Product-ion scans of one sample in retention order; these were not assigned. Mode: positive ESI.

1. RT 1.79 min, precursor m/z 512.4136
124.999,5
133.086,5
184.073,100
185.076,48
186.077,35
327.200,16
327.286,4
494.348,9
495.386,14
512.411,55

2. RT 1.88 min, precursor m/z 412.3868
59.063,55
218.022,10
232.980,14
250.994,9
274.940,8
293.007,12
311.016,9
352.050,13
395.265,8
412.389,100

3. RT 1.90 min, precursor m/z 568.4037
104.107,2
184.073,17
492.344,5
510.355,100
568.410,10

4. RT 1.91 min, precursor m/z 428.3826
59.063,51
271.154,3
307.980,6
309.280,6
327.090,2
411.273,3
411.310,4
411.328,1
411.366,3
428.385,100

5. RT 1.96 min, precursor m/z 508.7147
195.035,17
267.046,17
272.256,17
323.108,35
367.273,34
379.179,54
435.221,27
475.221,22
491.271,14
491.290,100

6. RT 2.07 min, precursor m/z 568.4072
104.108,3
184.074,14
492.343,9
510.354,100
568.407,11

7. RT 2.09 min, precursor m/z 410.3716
59.063,45
115.078,2
149.023,33
167.033,4
261.149,3
279.161,3
352.321,2
393.230,11
393.324,3
410.375,100

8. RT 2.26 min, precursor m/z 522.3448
59.064,13
60.066,1
195.039,1
327.276,4
328.321,100
341.021,2
427.080,2
487.126,10
505.164,2
522.349,12

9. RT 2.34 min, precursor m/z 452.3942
89.063,8
133.086,21
177.120,9
239.150,80
258.279,8
271.937,16
417.336,8
435.236,11
435.366,34
452.395,100

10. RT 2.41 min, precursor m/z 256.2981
57.074,2
89.061,2
105.033,6
113.951,9
131.963,4
154.976,11
163.074,21
239.127,6
239.149,4
256.300,100

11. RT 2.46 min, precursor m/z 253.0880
59.063,41
88.937,3
114.953,2
116.968,70
134.978,5
152.988,3
193.003,1
195.035,100
253.089,14

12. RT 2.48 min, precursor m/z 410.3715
59.064,18
115.072,12
149.023,100
167.033,20
261.150,11
263.090,7
279.157,15
393.226,46
393.326,7
410.369,32

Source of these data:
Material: lipid standards
Method: positive ion mode
Run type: standard
Study: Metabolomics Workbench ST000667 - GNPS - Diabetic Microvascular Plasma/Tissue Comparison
